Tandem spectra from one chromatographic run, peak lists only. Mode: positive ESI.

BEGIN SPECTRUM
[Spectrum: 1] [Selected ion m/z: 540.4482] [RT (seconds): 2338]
#,Peak m/z,int
1,256.2580,100
2,285.0505,88
3,419.0450,80
4,284.3017,66
5,283.2674,66
6,330.9691,61
7,311.3030,59
8,147.0701,48
9,102.0912,45
10,283.0388,44
11,345.0113,42
12,283.2493,38
13,311.2902,31
14,89.0566,16
15,80.9498,15
16,284.2775,9
17,151.0476,7
END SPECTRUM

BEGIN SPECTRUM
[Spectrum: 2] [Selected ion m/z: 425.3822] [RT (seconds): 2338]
#,Peak m/z,int
1,365.1939,100
2,281.1428,57
3,67.0579,18
END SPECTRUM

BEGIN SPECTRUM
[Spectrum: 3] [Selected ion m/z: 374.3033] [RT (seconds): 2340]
#,Peak m/z,int
1,374.2979,100
2,282.2670,47
3,73.0499,36
4,201.0476,34
5,253.9802,32
6,250.9731,25
7,150.1185,24
8,270.0015,20
9,252.9680,19
10,269.9818,13
11,256.2501,13
12,95.0845,12
13,253.9629,10
14,57.0372,9
15,87.0496,7
16,134.0128,5
END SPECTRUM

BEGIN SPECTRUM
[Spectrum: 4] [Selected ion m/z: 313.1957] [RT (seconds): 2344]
#,Peak m/z,int
1,80.9484,100
2,95.0927,87
3,313.1986,61
4,165.0415,57
5,196.8692,47
6,57.0719,42
7,148.0807,40
8,91.0558,16
9,149.0250,14
END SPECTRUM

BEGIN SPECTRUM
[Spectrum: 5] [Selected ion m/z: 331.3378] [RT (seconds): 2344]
#,Peak m/z,int
1,331.3350,100
2,98.9846,81
3,80.9734,18
END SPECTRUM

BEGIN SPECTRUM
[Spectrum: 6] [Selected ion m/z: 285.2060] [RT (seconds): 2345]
#,Peak m/z,int
1,202.8760,100
2,174.8609,64
3,215.8832,40
4,98.9627,16
5,74.9395,14
6,57.9360,4
END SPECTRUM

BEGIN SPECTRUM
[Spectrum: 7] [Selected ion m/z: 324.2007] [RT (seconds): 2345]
#,Peak m/z,int
1,279.0918,100
2,201.0440,37
3,87.0462,7
4,324.2041,5
5,80.9487,5
6,82.9906,4
7,161.1029,2
8,154.0805,2
9,149.0284,2
END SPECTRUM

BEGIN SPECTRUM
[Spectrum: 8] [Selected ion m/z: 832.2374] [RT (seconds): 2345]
#,Peak m/z,int
1,832.2436,100
2,355.0608,46
3,355.0754,31
4,281.0494,24
5,341.0242,21
6,147.0644,12
7,326.9634,12
8,266.9939,8
9,631.5947,7
10,503.1125,6
11,256.8104,6
12,221.0938,5
13,281.0612,5
14,265.0247,4
15,221.0730,4
16,258.8045,3
17,751.5115,3
18,73.0493,1
END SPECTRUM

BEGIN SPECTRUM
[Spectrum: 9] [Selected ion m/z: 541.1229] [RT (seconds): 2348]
#,Peak m/z,int
1,541.1296,100
2,284.0577,57
3,283.2555,19
4,458.8329,16
5,257.2779,6
END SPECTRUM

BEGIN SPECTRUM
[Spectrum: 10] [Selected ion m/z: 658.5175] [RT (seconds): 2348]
#,Peak m/z,int
1,495.4441,100
2,658.5151,97
3,495.4216,25
4,432.6822,18
5,413.2947,17
6,185.0803,15
7,497.3826,13
8,177.1185,11
9,89.0616,8
10,198.8575,8
11,80.9501,8
12,523.4633,6
13,111.0439,6
14,413.2746,6
15,254.8367,4
16,133.0898,3
17,57.0703,2
END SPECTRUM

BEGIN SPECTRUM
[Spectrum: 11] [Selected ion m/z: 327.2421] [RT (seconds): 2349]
#,Peak m/z,int
1,98.9849,100
2,215.0164,28
3,152.0593,25
4,168.0601,22
5,215.0286,19
6,251.0296,14
7,80.9781,14
8,80.9747,12
9,139.1071,8
10,153.0707,5
11,77.0439,4
12,80.9451,2
13,80.9527,2
END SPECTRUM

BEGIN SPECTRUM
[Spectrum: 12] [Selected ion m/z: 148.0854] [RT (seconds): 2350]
#,Peak m/z,int
1,132.0851,100
2,77.0418,53
3,133.0937,35
4,148.0890,34
5,118.0636,26
6,132.0766,25
7,106.0646,19
8,91.0492,17
9,79.0512,16
10,61.9270,15
11,117.0613,13
12,51.0272,13
13,104.0446,12
14,61.9318,12
15,79.0601,8
16,59.9329,7
17,117.0499,7
18,105.0626,6
END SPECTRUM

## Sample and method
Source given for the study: vinegar
MS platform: Agilent 5977B,  TripleTOF5600
Material: commercial vinegar
Study: Comprehensive Metabolomic Comparison of Five Cereal Vinegars Using Non-Targeted and Chemical Isotope Labeling LC-MS Analysis
